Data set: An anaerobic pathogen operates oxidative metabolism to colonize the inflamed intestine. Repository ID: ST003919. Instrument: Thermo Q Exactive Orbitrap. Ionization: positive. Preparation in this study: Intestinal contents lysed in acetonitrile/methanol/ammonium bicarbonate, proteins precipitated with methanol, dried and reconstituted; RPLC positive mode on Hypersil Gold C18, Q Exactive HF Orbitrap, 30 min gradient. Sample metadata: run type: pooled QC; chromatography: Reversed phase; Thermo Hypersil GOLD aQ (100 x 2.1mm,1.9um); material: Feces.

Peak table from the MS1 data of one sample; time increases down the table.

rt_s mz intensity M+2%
416 328.223 1.4e6 -
417 643.820 1.3e6 -
417 587.137 1.1e6 7
417 279.134 7.2e5 -
419 321.148 1.4e6 5
419 191.085 6.9e5 -
420 111.117 3.3e6 -
420 83.061 7.4e5 -
420 246.170 6.8e5 -
420 501.777 9.7e5 -
421 579.317 9.4e5 -
422 346.197 1.3e6 3
422 118.086 1.9e6 -
423 270.165 2.4e6 -
423 631.366 2.1e6 7
423 360.213 7.5e5 -
423 85.085 7.1e5 -
424 369.166 4.0e6 3
424 391.148 6.8e5 -
425 663.380 1.1e6 -
426 442.589 7.0e5 -
426 245.186 4.8e6 -
426 650.841 6.7e5 -
427 378.130 8.0e5 -
427 444.282 8.5e5 -
428 685.375 6.9e5 -
428 118.086 1.7e6 -
430 211.133 2.9e6 -
430 193.122 2.0e6 -
430 246.170 1.7e6 -
430 538.286 1.9e6 5
430 209.154 9.6e5 -
430 620.854 7.1e5 -
430 146.060 4.1e6 -
431 409.724 1.8e6 -
431 406.255 7.0e5 -
431 360.213 6.9e5 -
432 248.114 1.4e6 -
432 85.085 8.8e5 -
432 565.155 3.4e6 7
432 207.138 1.3e6 -
432 387.201 1.2e6 6
432 174.055 2.4e6 -
433 495.772 2.3e6 -
433 118.086 2.1e6 -
433 83.061 7.0e5 -
434 435.258 2.7e6 -
434 394.743 8.1e5 -
434 460.745 8.5e5 -
434 330.239 1.2e6 -
434 403.255 7.4e5 -
436 279.170 1.7e6 -
436 401.235 6.7e5 -
436 692.383 7.6e5 -
437 118.086 1.9e6 -
437 587.137 1.1e6 6
437 432.280 8.4e5 -
438 83.061 7.6e5 -
439 417.118 1.9e6 5
442 83.061 7.5e5 -
442 409.735 7.0e5 -
442 460.277 1.5e6 -
443 276.158 8.6e5 -
443 303.134 7.2e5 -
443 209.117 2.6e6 -
443 118.086 1.9e6 -
443 227.128 1.3e6 -
443 382.150 1.1e6 -
444 171.138 7.1e5 -
444 458.265 8.4e5 -
444 316.121 1.1e6 5
444 550.774 9.0e5 -
445 440.821 1.1e6 -
445 550.524 6.5e5 -
445 440.620 7.5e5 -
445 497.134 7.7e5 -
446 258.134 7.6e5 -
446 320.723 7.5e5 -
446 263.089 7.3e5 -
446 241.107 1.2e6 4
447 461.108 1.4e6 6
447 297.144 8.2e5 -
447 338.171 1.3e6 -
448 349.150 1.6e6 -
448 365.716 8.0e5 -
448 730.424 7.1e5 -
449 207.065 7.9e5 -
449 232.154 7.8e5 -
449 565.155 1.5e6 9
449 597.145 8.7e5 9
449 614.172 8.2e5 -
449 249.110 1.5e6 -
449 244.154 8.2e5 -
450 118.086 1.9e6 -
450 247.144 2.7e6 -
451 170.118 7.0e5 -
452 85.085 9.4e5 -
452 584.161 7.6e5 6
452 565.770 7.5e5 -
452 417.235 2.8e6 -
452 567.135 7.1e5 -
452 315.166 6.9e5 -
453 425.766 9.3e5 -
455 83.061 8.1e5 -
455 462.260 7.6e5 -
455 439.184 5.1e6 4
456 118.086 2.0e6 -
456 183.092 7.3e5 -
457 410.227 1.0e6 -
457 258.206 2.0e6 -
460 702.331 1.5e6 -
460 330.239 1.2e6 -
460 400.771 1.0e6 -
460 428.274 9.1e5 -
460 279.170 1.9e6 -
462 469.602 2.1e6 -
462 703.899 1.5e6 -
462 352.453 1.1e6 -
462 352.704 8.2e5 -
464 83.061 7.9e5 -
465 221.639 2.7e6 -
465 476.307 9.3e5 -
465 464.252 7.7e5 -
465 118.086 2.0e6 -
466 118.086 1.9e6 -
467 354.208 8.9e5 -
469 565.155 1.7e6 7
470 272.113 1.1e6 -
470 83.061 6.7e5 -
471 252.087 1.7e6 -
471 356.205 1.3e6 -
471 118.086 1.8e6 -
471 234.149 6.6e5 -
472 555.252 3.1e6 9
472 577.234 2.1e6 8
473 437.265 1.6e6 -
473 118.086 1.9e6 -
473 83.061 7.5e5 -
474 85.085 7.9e5 -
475 413.174 1.3e6 4
475 349.151 9.2e5 4
477 321.217 7.8e5 -
477 559.309 9.1e5 6
477 83.061 7.5e5 -
477 438.277 7.2e5 -
478 359.229 7.4e5 -
479 118.086 1.8e6 -
479 440.255 7.3e5 -
480 438.751 2.6e6 -
481 459.179 2.4e6 4
481 481.162 1.3e6 5
481 316.223 1.5e6 -
482 297.144 3.6e6 2
482 118.086 1.9e6 -
482 319.126 1.5e6 -
482 405.169 9.3e5 -
482 535.145 6.4e5 -
482 645.382 4.0e6 9
482 472.281 9.6e5 -
482 374.228 7.6e5 -
482 323.194 6.8e5 -
482 479.782 2.3e6 -
482 667.364 9.6e5 7
483 332.218 7.3e5 -
483 548.324 4.1e6 -
486 302.208 2.4e6 2
486 118.086 1.9e6 -
486 586.320 1.5e6 -
487 83.061 7.2e5 -
487 279.170 1.9e6 -
488 118.086 1.8e6 -
488 373.245 6.7e5 -
488 581.313 2.6e6 -
489 442.270 8.7e5 -
489 366.181 7.0e5 -
491 423.198 7.3e5 -
492 118.086 1.8e6 -
493 365.171 9.4e5 -
494 279.170 9.6e5 -
494 338.723 9.3e5 -
495 226.144 1.5e6 -
496 438.239 1.5e6 -
496 431.097 7.6e5 -
497 118.086 1.9e6 -
497 416.251 1.3e6 -
497 222.076 1.2e6 -
498 306.856 8.4e5 -
498 374.229 7.6e5 -
499 720.397 6.8e5 -
500 118.086 1.9e6 -
500 359.229 7.2e5 -
500 83.061 7.8e5 -
501 162.055 8.4e5 -
501 565.603 8.5e5 -
502 706.329 9.4e5 -
502 697.816 8.6e5 -
502 491.262 7.6e5 -
503 292.202 1.0e6 -
503 147.044 9.9e5 -
503 332.218 1.9e6 2
